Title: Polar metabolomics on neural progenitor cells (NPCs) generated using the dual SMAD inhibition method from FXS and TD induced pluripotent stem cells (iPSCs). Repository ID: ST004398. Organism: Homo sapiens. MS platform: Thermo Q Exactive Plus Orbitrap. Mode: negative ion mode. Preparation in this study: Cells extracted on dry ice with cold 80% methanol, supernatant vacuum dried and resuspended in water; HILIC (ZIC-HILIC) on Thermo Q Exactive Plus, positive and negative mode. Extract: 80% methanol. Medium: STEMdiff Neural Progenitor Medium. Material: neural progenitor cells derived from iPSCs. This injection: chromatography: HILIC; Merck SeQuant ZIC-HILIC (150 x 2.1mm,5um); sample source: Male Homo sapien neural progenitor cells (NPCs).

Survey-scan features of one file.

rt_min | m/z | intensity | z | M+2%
4.00 | 134.058 | 1.4e5 | - | -
4.00 | 167.045 | 1.4e5 | - | -
4.00 | 169.061 | 1.4e5 | - | -
4.00 | 145.014 | 1.4e5 | - | -
4.00 | 130.050 | 1.4e5 | - | -
4.00 | 147.019 | 1.4e5 | - | -
4.00 | 142.050 | 1.4e5 | - | -
4.00 | 147.038 | 1.3e5 | - | -
4.00 | 96.019 | 1.3e5 | - | -
4.00 | 224.068 | 1.3e5 | - | -
4.02 | 162.022 | 9.9e5 | - | -
4.02 | 192.033 | 5.8e5 | - | -
4.02 | 258.921 | 2.1e5 | - | -
4.04 | 153.041 | 1.5e5 | - | -
4.09 | 87.007 | 7.6e5 | - | -
4.09 | 96.968 | 1.9e5 | - | -
4.09 | 201.041 | 1.7e5 | - | -
4.09 | 174.086 | 1.6e5 | - | -
4.09 | 178.081 | 1.4e5 | - | -
4.14 | 103.039 | 2.1e5 | - | -
4.14 | 326.066 | 1.8e5 | - | -
4.14 | 182.963 | 1.3e5 | - | -
4.16 | 394.066 | 2.7e5 | - | -
4.21 | 443.204 | 2.6e5 | - | -
4.21 | 464.195 | 2.2e5 | - | -
4.21 | 195.067 | 1.5e5 | - | -
4.23 | 304.084 | 2.5e5 | 1 | -
4.23 | 103.998 | 1.6e5 | - | -
4.23 | 145.059 | 1.4e5 | - | -
4.24 | 442.213 | 6.3e5 | - | -
4.24 | 431.189 | 1.3e5 | - | -
4.26 | 463.192 | 1.0e6 | - | -
4.26 | 260.094 | 5.9e5 | 1 | -
4.26 | 498.041 | 1.8e5 | - | -
4.26 | 91.039 | 1.6e5 | - | -
4.26 | 188.046 | 1.3e5 | - | -
4.28 | 79.955 | 1.7e5 | - | -
4.28 | 130.086 | 1.5e5 | - | -
4.30 | 439.212 | 8.7e5 | 1 | -
4.30 | 124.047 | 2.2e5 | - | -
4.30 | 148.087 | 1.7e5 | - | -
4.30 | 185.057 | 1.4e5 | - | -
4.30 | 156.030 | 1.4e5 | - | -
4.30 | 103.029 | 1.3e5 | - | -
4.33 | 189.003 | 3.2e5 | - | -
4.33 | 332.084 | 3.0e5 | 1 | 10
4.33 | 410.112 | 1.4e5 | 1 | -
4.33 | 157.086 | 1.3e5 | - | -
4.35 | 117.019 | 6.8e5 | - | -
4.35 | 330.086 | 4.9e5 | - | -
4.35 | 434.060 | 1.6e5 | - | -
4.38 | 134.046 | 4.4e5 | - | -
4.38 | 112.970 | 4.3e5 | - | -
4.38 | 249.055 | 2.8e5 | - | -
4.38 | 219.100 | 2.3e5 | - | -
4.38 | 96.031 | 1.3e5 | - | -
4.40 | 79.029 | 4.3e5 | - | -
4.40 | 126.030 | 4.2e5 | - | -
4.40 | 195.067 | 2.8e5 | - | -
4.40 | 189.089 | 2.4e5 | - | -
4.40 | 186.066 | 2.2e5 | - | -
4.40 | 93.027 | 2.0e5 | - | -
4.40 | 185.111 | 1.6e5 | - | -
4.40 | 142.050 | 1.5e5 | - | -
4.40 | 265.084 | 1.5e5 | - | -
4.40 | 178.025 | 1.5e5 | - | -
4.42 | 322.077 | 8.9e5 | 1 | -
4.42 | 445.200 | 6.1e5 | 1 | 4
4.42 | 461.194 | 3.4e5 | 1 | -
4.42 | 549.174 | 1.9e5 | 1 | -
4.42 | 444.204 | 1.5e5 | - | -
4.42 | 174.086 | 1.4e5 | - | -
4.42 | 139.069 | 1.4e5 | - | -
4.45 | 127.014 | 1.9e5 | - | -
4.45 | 209.067 | 1.7e5 | - | -
4.45 | 193.036 | 1.6e5 | - | -
4.45 | 305.127 | 1.6e5 | - | -
4.45 | 101.982 | 1.5e5 | - | -
4.45 | 265.121 | 1.4e5 | - | -
4.45 | 174.049 | 1.4e5 | - | -
4.45 | 274.094 | 1.3e5 | - | -
4.45 | 281.098 | 2.8e5 | - | -
4.45 | 321.081 | 2.2e5 | - | -
4.47 | 146.081 | 5.3e5 | - | -
4.47 | 400.054 | 4.8e5 | - | -
4.47 | 218.094 | 3.1e5 | - | -
4.47 | 244.099 | 1.7e5 | - | -
4.47 | 144.029 | 1.6e5 | - | -
4.47 | 232.120 | 1.5e5 | - | -
4.49 | 240.084 | 8.3e5 | - | -
4.50 | 459.196 | 2.6e5 | 1 | -
4.52 | 243.081 | 1.8e5 | - | -
4.52 | 96.968 | 1.6e5 | - | -
4.54 | 251.078 | 3.5e5 | 1 | -
4.54 | 262.067 | 2.4e5 | - | -
4.54 | 171.102 | 1.4e5 | - | -
4.54 | 157.086 | 1.4e5 | - | -
4.54 | 392.069 | 2.0e5 | 1 | -
4.59 | 106.036 | 4.1e5 | - | -
4.59 | 214.109 | 3.0e5 | - | -
4.59 | 148.006 | 2.2e5 | - | -
4.59 | 103.039 | 1.3e5 | - | -
4.61 | 239.105 | 7.2e5 | 1 | -
4.61 | 172.070 | 6.0e5 | - | -
4.61 | 229.084 | 5.7e5 | - | -
4.61 | 148.062 | 5.1e5 | - | -
4.61 | 252.100 | 4.8e5 | 1 | -
4.61 | 242.104 | 4.4e5 | - | -
4.61 | 257.116 | 4.4e5 | - | -
4.61 | 108.032 | 4.3e5 | - | -
4.61 | 82.953 | 3.8e5 | - | -
4.61 | 178.072 | 3.1e5 | - | -
4.61 | 226.109 | 2.8e5 | - | -
4.61 | 110.071 | 2.5e5 | - | -
4.61 | 256.084 | 2.2e5 | - | -
4.61 | 260.079 | 2.1e5 | - | -
4.61 | 160.087 | 2.1e5 | - | -
4.61 | 245.079 | 2.1e5 | - | -
4.61 | 125.054 | 2.0e5 | - | -
4.61 | 284.127 | 2.0e5 | - | -
4.61 | 244.120 | 1.9e5 | - | -
4.61 | 84.950 | 1.8e5 | - | -
4.61 | 228.052 | 1.7e5 | - | -
4.61 | 280.132 | 1.6e5 | - | -
4.61 | 270.100 | 1.5e5 | - | -
4.61 | 91.039 | 1.5e5 | - | -
4.61 | 292.132 | 1.4e5 | - | -
4.61 | 247.083 | 1.4e5 | - | -
4.61 | 306.111 | 1.4e5 | - | -
4.61 | 309.122 | 1.3e5 | - | -
4.64 | 166.061 | 1.1e6 | - | -
4.64 | 100.998 | 5.7e5 | - | -
4.64 | 93.044 | 3.8e5 | - | -
4.64 | 182.056 | 3.0e5 | - | -
4.64 | 85.003 | 3.0e5 | - | -
4.64 | 139.061 | 2.8e5 | - | -
4.64 | 192.088 | 2.5e5 | - | -
4.64 | 181.072 | 2.1e5 | - | -
4.64 | 101.034 | 2.0e5 | - | -
4.64 | 96.019 | 1.7e5 | - | -
4.64 | 248.115 | 1.4e5 | - | -
4.66 | 185.082 | 1.2e6 | - | -
4.66 | 174.066 | 1.1e6 | - | -
4.66 | 120.019 | 1.1e6 | - | -
4.66 | 89.013 | 1.1e6 | - | -
4.66 | 155.035 | 1.1e6 | - | -
4.66 | 196.062 | 1.1e6 | - | -
4.66 | 119.060 | 1.1e6 | - | -
4.66 | 203.093 | 1.0e6 | - | -
4.66 | 156.056 | 1.0e6 | - | -
4.66 | 228.089 | 1.0e6 | - | -
4.66 | 147.030 | 1.0e6 | - | -
4.66 | 174.077 | 1.0e6 | - | -
4.66 | 200.057 | 1.0e6 | - | -
4.66 | 158.071 | 9.6e5 | - | -
4.66 | 211.073 | 9.1e5 | 1 | -
4.66 | 159.030 | 9.0e5 | - | -
4.66 | 178.061 | 8.7e5 | - | -
4.66 | 142.040 | 8.6e5 | - | -
4.66 | 205.072 | 8.4e5 | - | -
4.66 | 179.056 | 8.4e5 | - | -
4.66 | 140.045 | 8.2e5 | - | -
4.66 | 203.057 | 8.1e5 | - | -
4.66 | 204.088 | 8.0e5 | - | -
4.66 | 176.046 | 8.0e5 | - | -
4.66 | 158.035 | 7.9e5 | - | -
4.66 | 176.082 | 7.8e5 | - | -
4.66 | 243.100 | 7.8e5 | - | -
4.66 | 169.051 | 7.7e5 | - | -
4.66 | 230.104 | 7.5e5 | - | -
4.66 | 241.084 | 7.5e5 | - | -
4.66 | 185.046 | 7.4e5 | - | -
4.66 | 143.035 | 7.3e5 | - | -
4.66 | 255.100 | 7.3e5 | - | -
4.66 | 199.062 | 7.3e5 | - | -
4.66 | 151.061 | 7.2e5 | - | -
4.66 | 193.072 | 7.2e5 | - | -
4.66 | 199.073 | 7.2e5 | - | -
4.66 | 232.084 | 6.3e5 | - | -
4.66 | 189.041 | 6.1e5 | - | -
4.66 | 182.046 | 6.1e5 | - | -
4.66 | 176.057 | 5.9e5 | - | -
4.66 | 251.105 | 5.9e5 | - | -
4.66 | 226.073 | 5.9e5 | - | -
4.66 | 172.051 | 5.4e5 | - | -
4.66 | 117.044 | 5.4e5 | - | -
4.66 | 165.041 | 5.4e5 | - | -
4.66 | 180.077 | 5.4e5 | - | -
4.66 | 144.019 | 5.2e5 | - | -
4.66 | 230.068 | 5.2e5 | - | -
4.66 | 253.084 | 5.2e5 | - | -
4.66 | 269.116 | 5.2e5 | - | -
4.66 | 187.073 | 5.0e5 | - | -
4.66 | 212.057 | 5.0e5 | - | -
4.66 | 149.034 | 5.0e5 | - | -
4.66 | 170.046 | 4.9e5 | - | -
4.66 | 135.038 | 4.9e5 | - | -
4.66 | 115.029 | 4.9e5 | - | -
4.66 | 119.035 | 4.8e5 | - | -
4.66 | 201.089 | 4.8e5 | - | -
